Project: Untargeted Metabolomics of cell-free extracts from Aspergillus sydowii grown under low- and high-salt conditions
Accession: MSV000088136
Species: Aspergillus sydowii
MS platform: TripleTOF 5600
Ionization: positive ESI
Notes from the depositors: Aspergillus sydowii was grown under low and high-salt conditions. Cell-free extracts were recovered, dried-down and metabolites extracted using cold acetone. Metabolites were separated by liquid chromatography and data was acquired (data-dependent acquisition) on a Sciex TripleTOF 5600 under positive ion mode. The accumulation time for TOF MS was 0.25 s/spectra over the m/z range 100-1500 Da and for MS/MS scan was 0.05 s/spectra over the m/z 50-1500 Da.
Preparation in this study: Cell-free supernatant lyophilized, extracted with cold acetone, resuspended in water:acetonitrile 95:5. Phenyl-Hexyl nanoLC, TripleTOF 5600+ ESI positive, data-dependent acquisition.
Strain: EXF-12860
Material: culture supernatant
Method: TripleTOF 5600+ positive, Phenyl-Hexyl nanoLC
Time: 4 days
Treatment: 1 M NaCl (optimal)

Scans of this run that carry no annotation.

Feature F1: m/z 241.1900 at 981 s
241.191:83
223.175:190
223.156:175
223.135:296
223.086:171
223.055:51
205.154:108
205.140:49
205.124:117
199.060:126
195.155:149
195.135:372
185.077:175
179.078:61
167.071:89
163.148:88
156.103:733
153.090:57
139.071:180
131.082:53
128.106:1000
86.098:127

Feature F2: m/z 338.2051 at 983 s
338.205:1000
320.232:368
320.047:92
315.203:91
314.202:169
314.193:98
302.215:181
292.181:157
292.072:75
286.173:87
267.163:140
266.829:187
266.220:84
258.150:118
246.135:146
216.122:649
202.107:542
163.109:103
159.068:144
145.052:115
124.113:246
123.120:187

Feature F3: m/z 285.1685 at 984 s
267.160:26
267.072:86
249.149:83
243.064:146
239.085:1000
231.138:31
225.054:74
221.152:95
211.076:22
203.143:39
197.052:35
185.133:33
183.022:141
171.021:105
153.996:91

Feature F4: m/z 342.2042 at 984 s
342.203:52
335.194:29
324.219:47
324.189:54
324.150:47
324.103:28
307.187:30
306.266:57
306.178:23
301.073:27
301.044:36
296.106:36
273.075:26
255.059:63
219.174:1000
210.145:23
203.143:24
202.104:90
168.035:25
124.037:43
123.117:40

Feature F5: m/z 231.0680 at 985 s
213.169:23
213.137:112
213.078:38
203.145:45
185.137:1000
184.134:95
177.128:29
157.143:95
151.110:108
150.103:471
143.956:44
135.116:39
135.079:38
133.106:55
132.100:47
129.055:22
119.089:24
87.101:50
86.098:91
73.088:24
72.081:36
57.073:24

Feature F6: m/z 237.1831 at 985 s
219.204:42
219.155:1000
219.104:124
219.083:110
217.143:594
201.162:64
195.155:49
195.093:53
191.142:75
181.094:198
179.066:49
178.122:61
177.125:50
173.132:45
165.906:49
159.116:80
149.092:39
149.052:70
125.059:45
117.070:41
109.103:40
91.057:46

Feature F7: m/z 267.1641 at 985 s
250.972:114
249.185:1000
249.149:675
249.129:400
239.182:146
231.174:286
231.136:686
226.055:118
225.107:176
221.168:139
221.152:246
219.142:182
213.162:166
213.128:147
203.133:115
181.097:695
181.073:151
163.109:125
153.100:187
147.082:150
133.107:133
125.068:152

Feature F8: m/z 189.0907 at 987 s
189.092:1000
171.121:130
171.113:87
171.099:520
171.041:130
161.130:168
160.965:84
146.968:241
142.994:79
142.943:119
129.973:38
125.097:37
118.942:145
118.937:72
107.049:377
105.034:441
91.055:63

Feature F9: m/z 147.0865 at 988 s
119.086:131
89.062:1000
61.031:275

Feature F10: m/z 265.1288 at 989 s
248.130:35
247.191:213
247.164:72
247.144:37
247.121:245
245.172:308
219.156:960
217.141:1000
209.111:52
208.103:48
207.135:61
205.066:99
179.052:61
175.110:129
173.010:43
151.076:186
149.131:35
145.068:34
135.063:42
119.088:45
105.034:110
91.055:42

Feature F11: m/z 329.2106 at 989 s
311.233:151
311.206:492
311.182:191
293.200:564
293.181:772
293.156:185
283.056:208
275.205:449
271.271:157
267.167:258
253.159:1000
252.991:148
242.054:192
239.174:167
216.127:176
177.124:633
173.094:285
143.094:225
135.079:165
133.100:154
121.064:456
98.982:158

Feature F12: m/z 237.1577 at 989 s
237.161:1000
219.198:10
219.156:95
219.139:127
219.103:15
219.082:11
217.154:24
217.139:39
209.107:10
195.099:23
191.175:9
191.145:102
191.111:9
181.086:16
177.130:20
175.156:10
173.131:21
163.085:74
159.120:19
149.136:8
145.065:8
123.006:16

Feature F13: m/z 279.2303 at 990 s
279.227:71
243.211:24
233.125:55
205.086:113
149.023:1000

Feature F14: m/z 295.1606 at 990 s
277.216:1000
267.170:160
259.206:128
249.220:65
241.195:61
231.211:32
221.164:106
181.123:38
179.142:29
178.087:81
171.103:115
163.111:26
161.134:28
151.113:44
150.091:68
149.133:29
147.116:29
139.113:24
137.098:24
135.116:40
125.096:29
122.095:44

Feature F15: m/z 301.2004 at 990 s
301.203:117
283.197:451
283.068:54
270.169:139
265.180:352
247.173:220
243.214:1000
243.151:59
242.243:51
242.210:149
237.191:84
234.813:56
203.107:52
202.108:255
201.166:51
187.150:90
169.085:225
151.074:62
149.136:51
143.096:87
131.091:76
123.117:87

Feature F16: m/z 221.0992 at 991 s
221.103:1000
219.142:46
206.162:117
203.181:132
203.144:234
203.092:571
201.074:214
193.158:611
185.132:45
185.039:45
179.107:79
175.148:251
165.089:331
161.134:66
161.096:58
159.122:45
153.091:99
151.114:71
137.096:129
111.081:70
107.084:58
57.072:60

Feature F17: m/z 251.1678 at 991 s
233.183:28
233.135:1000
215.125:55
209.083:105
205.128:36
195.112:71
191.110:36
163.076:28
157.101:29
149.023:42
139.039:111
137.098:31
133.102:21
129.074:55
121.027:39
117.053:21
93.070:28
75.028:64

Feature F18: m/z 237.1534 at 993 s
237.156:1000
219.140:277
219.093:13
219.075:8
217.138:82
201.133:17
195.105:46
191.142:187
191.115:9
183.117:15
179.070:23
177.129:19
177.085:8
173.132:34
163.088:13
163.073:9
159.120:11
149.138:11
149.095:13
147.115:12
135.081:46
131.033:15

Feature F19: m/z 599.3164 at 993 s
599.321:1000
467.260:18
385.201:464
371.249:16
338.193:52
298.203:39
298.186:39
242.139:18
216.121:464
202.103:51
159.064:14
123.120:43

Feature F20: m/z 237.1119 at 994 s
237.111:366
219.145:1000
219.107:29
219.063:32
217.141:263
201.135:28
195.101:68
191.142:434
183.114:32
181.086:67
177.127:63
177.090:50
173.130:77
163.146:30
163.083:57
159.118:66
145.105:37
135.079:274
131.035:87
119.087:71
107.086:40
91.057:32

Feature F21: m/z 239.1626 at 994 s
239.159:1000
221.158:87
221.079:100
219.136:7
211.059:59
197.079:28
197.068:31
193.050:68
182.117:30
179.141:69
179.107:48
165.007:12
163.113:11
163.075:287
155.072:42
133.093:21
125.058:20
123.005:45
105.036:21
69.073:11
57.071:14

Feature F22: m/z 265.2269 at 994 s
265.228:1000
247.180:130
247.131:18
247.118:56
245.171:102
237.178:17
229.158:14
219.155:451
219.086:18
217.141:344
215.119:16
205.068:41
191.146:15
179.052:32
175.112:39
145.100:13
145.069:12
119.095:13
117.070:12
105.031:23
91.055:17
75.026:12

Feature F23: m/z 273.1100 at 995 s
255.211:1000
255.176:45
255.158:89
248.066:91
237.147:87
232.092:94
229.191:36
217.191:45
215.191:56
215.176:33
213.167:39
185.127:47
177.128:42
175.145:39
173.134:73
163.115:33
161.133:152
159.114:56
157.101:61
149.132:37
147.116:66
145.098:46

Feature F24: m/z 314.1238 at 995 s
297.209:198
296.171:493
279.208:64
279.194:207
278.219:255
261.185:370
251.184:61
250.182:91
230.865:29
222.157:114
219.187:156
219.173:731
202.107:109
182.102:52
182.082:1000
168.131:74
159.117:72
147.078:46
96.045:112

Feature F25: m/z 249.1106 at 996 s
231.120:206
207.082:1000
203.146:31
181.067:38
157.101:218
155.095:21
129.067:42
91.056:24
75.028:114

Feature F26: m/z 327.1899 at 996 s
327.187:528
309.283:56
309.202:106
309.166:369
309.112:54
291.199:113
291.178:192
286.059:144
284.178:97
283.085:89
281.181:140
258.065:120
240.057:49
239.174:61
227.137:75
207.105:61
193.130:63
184.132:353
182.114:83
168.099:94
116.071:1000
86.095:49

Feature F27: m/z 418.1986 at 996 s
400.218:288
374.035:417
354.199:271
337.261:396
202.111:358
60.057:1000

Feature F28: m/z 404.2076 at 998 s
386.161:91
359.145:1000
343.048:128
341.137:288
287.155:442
287.136:840
274.274:153
273.160:153
270.255:114
267.077:113
253.112:526
251.094:243
245.162:109
242.013:144
184.138:94
159.115:117
147.063:436
145.060:139
136.064:135
129.114:79
93.076:89
91.054:246

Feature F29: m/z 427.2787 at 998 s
427.280:1000
391.233:16
381.157:10
380.285:33
380.270:95
374.282:102
374.259:15
356.268:77
338.263:10
338.241:19
258.167:72
246.179:8
185.113:7
149.016:26
140.146:25
139.107:6
123.118:20

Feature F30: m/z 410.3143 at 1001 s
410.314:197
392.252:109
392.202:57
374.324:51
374.301:141
356.286:1000
355.281:54
354.274:84
352.245:40
339.273:157
339.257:379
337.254:198
321.251:116
319.234:51
311.237:38
279.132:72
251.146:53
242.160:37
235.118:44
235.108:49
200.159:37
145.063:58

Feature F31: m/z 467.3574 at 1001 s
449.327:30
431.297:248
413.288:1000
338.256:312
337.258:35
320.249:104
256.186:22
213.161:20
210.132:23

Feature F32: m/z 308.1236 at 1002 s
290.181:43
266.202:42
252.061:182
220.158:76
218.149:38
207.104:21
201.136:57
193.114:72
179.107:1000
151.075:34
137.059:120
123.045:123

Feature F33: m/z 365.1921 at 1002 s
347.221:133
347.209:38
347.180:38
294.209:26
289.095:34
283.208:34
215.143:67
202.111:147
198.112:1000
190.082:21
168.116:60
167.105:84
153.093:25
151.111:157
150.103:93
135.081:29
133.055:36
123.117:39
115.042:34
59.050:23

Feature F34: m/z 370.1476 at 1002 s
370.147:1000
352.256:42
352.241:32
352.219:25
352.179:28
334.224:108
323.149:409
312.215:52
301.095:19
284.194:25
282.112:31
244.069:23
241.101:27
238.134:29
238.104:624
236.111:17
216.134:22
209.104:16
202.104:41
191.103:191
155.029:133
135.038:17

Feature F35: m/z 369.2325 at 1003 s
369.228:1000
351.231:172
351.168:16
333.247:17
333.220:44
333.200:30
323.236:29
323.125:22
315.238:13
311.195:16
311.131:16
305.225:37
287.098:29
284.689:14
281.051:28
269.083:18
259.133:14
243.139:19
202.108:24
147.066:12
123.111:17
99.083:12

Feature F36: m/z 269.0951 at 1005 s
269.092:1000
251.227:14
251.199:28
251.169:55
251.127:13
251.084:263
234.148:16
233.154:16
223.166:12
223.117:14
223.085:126
211.125:30
209.118:24
209.102:16
207.022:16
205.162:13
181.087:12
169.123:23
151.110:19
129.058:19
105.035:45
69.035:12

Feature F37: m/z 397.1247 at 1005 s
397.125:1000
380.076:33
379.283:61
362.266:41
361.148:22
356.117:22
351.226:70
351.150:21
343.221:98
333.145:26
325.245:21
315.215:20
315.155:20
309.105:25
284.130:34
259.133:23
237.110:55
209.077:50
198.140:24
173.148:24
173.138:107
172.131:181

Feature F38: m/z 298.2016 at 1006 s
282.048:1000
281.171:123
281.052:61
281.033:38
280.230:35
280.133:100
270.143:34
266.020:45
266.012:34
263.169:201
252.154:73
245.151:330
228.108:83
227.136:52
217.163:37
205.120:167
199.149:65
185.134:44
161.099:47
159.115:69
145.102:55
143.082:33

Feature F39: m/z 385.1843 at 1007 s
385.186:1000
367.227:31
367.194:58
367.135:39
349.213:57
349.205:30
341.017:30
339.175:30
339.107:30
327.287:74
327.256:37
281.058:82
237.113:119
228.131:46
219.103:45
202.109:40
197.080:131
177.086:133
147.062:96
137.058:90
135.082:31
123.043:34

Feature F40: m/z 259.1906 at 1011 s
241.198:241
241.177:578
241.088:401
223.167:632
217.094:91
215.176:121
213.157:825
213.091:211
205.161:133
189.125:454
187.157:141
181.158:1000
177.159:110
175.110:274
173.058:163
163.147:644
163.139:223
145.093:324
137.126:109
129.055:223
123.122:161
121.105:114

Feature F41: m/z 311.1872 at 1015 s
293.203:1000
293.165:144
275.202:278
275.162:349
265.164:229
263.164:175
257.174:113
248.131:111
248.118:121
247.169:278
229.155:145
225.037:136
223.063:741
221.086:139
209.110:130
207.035:241
202.109:100
196.133:109
195.108:172
187.141:98
161.095:164
154.127:102

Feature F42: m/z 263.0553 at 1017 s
263.057:1000
245.156:70
245.096:28
233.150:12
227.177:8
227.138:25
221.131:11
217.167:11
217.144:11
207.103:16
205.116:22
203.143:7
203.122:22
203.097:7
203.091:18
202.142:122
175.110:7
145.101:9
139.039:16
133.099:15

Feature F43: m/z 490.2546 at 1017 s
472.366:422
472.290:141
472.134:281
398.130:172
333.243:157
149.056:53
133.055:25
60.057:1000

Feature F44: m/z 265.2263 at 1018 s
247.207:74
247.182:279
247.134:345
245.171:279
229.121:115
219.154:887
217.139:1000
205.123:59
205.067:63
201.129:125
191.107:119
189.091:124
175.108:50
173.129:57
165.125:84
159.113:66
151.111:853
149.080:55
147.115:121
145.101:59
133.101:468
93.070:215

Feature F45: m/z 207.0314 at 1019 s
207.033:1000
191.002:37
190.994:15
189.167:56
189.131:6
189.100:18
189.085:25
187.035:22
179.127:13
151.037:15
149.129:25
121.101:9
113.062:7
89.064:8
73.064:7

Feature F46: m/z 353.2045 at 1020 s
353.202:1000
335.237:793
335.159:93
318.227:78
317.231:336
317.213:133
311.197:118
307.202:936
299.238:75
297.184:199
289.212:74
285.190:183
279.207:559
271.168:939
253.161:465
245.153:308
235.152:342
227.145:128
225.164:113
209.145:69
194.120:723
155.099:68

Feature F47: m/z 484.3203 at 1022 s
466.225:48
466.196:72
466.171:96
443.199:163
425.197:34
425.184:69
425.162:91
422.281:91
310.237:39
234.141:68
233.174:51
233.140:68
228.119:460
211.172:64
184.169:1000
176.146:29
175.133:161
123.116:61
118.092:60
117.094:84
117.087:126
59.051:145

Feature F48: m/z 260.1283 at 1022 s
260.129:840
242.157:91
225.147:35
225.069:53
219.157:641
217.166:87
217.141:1000
215.128:52
214.118:215
213.164:51
213.150:120
190.125:65
136.061:41
91.056:112
85.049:33

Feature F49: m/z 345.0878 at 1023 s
345.084:1000
327.268:68
327.230:14
327.207:18
310.160:11
309.273:19
309.223:12
299.162:21
299.133:27
291.264:22
291.200:15
285.198:11
285.179:11
253.191:15
232.105:10
217.108:43
211.130:10
202.106:12
186.092:19
173.080:31
155.068:42
152.110:11

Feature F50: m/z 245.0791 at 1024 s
245.078:1000
227.143:225
217.096:47
217.081:18
215.128:18
209.135:61
209.121:29
199.150:197
186.998:38
185.131:239
185.094:65
183.119:103
171.106:21
171.005:42
157.997:63
157.114:28
157.101:72
157.026:20
145.101:166
139.109:28
121.068:18
101.062:24

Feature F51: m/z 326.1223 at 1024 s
326.119:1000
308.232:30
308.222:22
308.204:18
308.163:26
308.123:40
281.107:20
280.200:14
280.137:14
279.118:461
268.245:17
268.227:46
255.220:17
237.073:32
237.058:15
235.128:13
202.101:27
194.081:13
181.094:11
155.029:282
147.077:18
125.097:49

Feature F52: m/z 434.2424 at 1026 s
434.237:137
429.254:122
426.193:30
426.176:38
425.744:38
425.176:1000
424.170:140
416.232:67
407.234:37
398.273:37
398.230:29
389.267:80
372.246:32
371.277:91
371.262:323
354.246:141
353.248:387
336.239:40
335.241:168
318.215:33
317.230:46
225.156:33

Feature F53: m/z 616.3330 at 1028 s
616.331:1000
522.150:6
428.223:19
402.211:308
386.186:11
362.181:21
360.165:259
340.247:8
320.137:16
298.198:9
284.184:15
274.269:10
258.169:207
242.141:8
218.138:10
216.124:172
210.103:11
201.111:38
176.090:7
159.065:34
145.049:13
123.117:32

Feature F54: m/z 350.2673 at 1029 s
350.270:119
333.276:36
333.205:526
332.245:168
332.202:107
332.156:59
315.198:305
306.220:57
303.198:174
292.261:69
292.225:247
246.216:67
233.115:95
231.108:59
222.222:39
219.173:1000
219.101:328
205.086:588
202.114:34
179.069:88
173.098:37
132.100:57

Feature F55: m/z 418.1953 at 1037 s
401.224:45
400.259:146
400.220:292
400.140:90
390.198:22
383.246:242
382.315:176
381.130:132
372.207:22
359.188:85
359.152:85
356.081:85
329.219:41
287.136:38
205.016:32
202.105:64
147.064:41
93.071:22
60.058:1000

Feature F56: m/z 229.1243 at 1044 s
229.123:357
212.171:73
211.134:1000
194.163:138
193.124:294
176.154:105
175.107:30
157.104:26
152.154:25
149.060:31
147.119:22
135.044:24

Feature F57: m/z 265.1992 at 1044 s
247.210:42
247.186:161
247.152:21
247.118:49
245.173:265
237.168:38
237.150:21
237.136:21
219.153:880
217.141:1000
203.133:26
191.076:25
145.097:22
135.085:36
119.086:29
109.102:28
91.052:59

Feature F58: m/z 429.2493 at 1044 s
411.309:40
411.240:1000
388.182:39
371.244:64
355.178:235
341.021:151
329.256:257
328.247:84
323.144:60
299.073:34
293.171:503
283.061:78
279.144:69
270.050:68
265.182:61
265.119:32
239.204:41
237.113:997
209.117:269
202.106:81
191.103:55
133.063:206

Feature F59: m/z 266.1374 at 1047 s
266.141:962
248.194:398
248.132:72
246.179:126
246.166:127
238.144:106
231.132:52
225.130:34
220.157:1000
219.153:52
218.142:898
217.143:199
210.145:83
177.996:91
159.984:58
153.051:141
150.082:22
91.055:22

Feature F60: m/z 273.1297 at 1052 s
273.127:192
256.164:1000
255.249:80
255.208:197
255.155:23
196.142:411
195.138:76
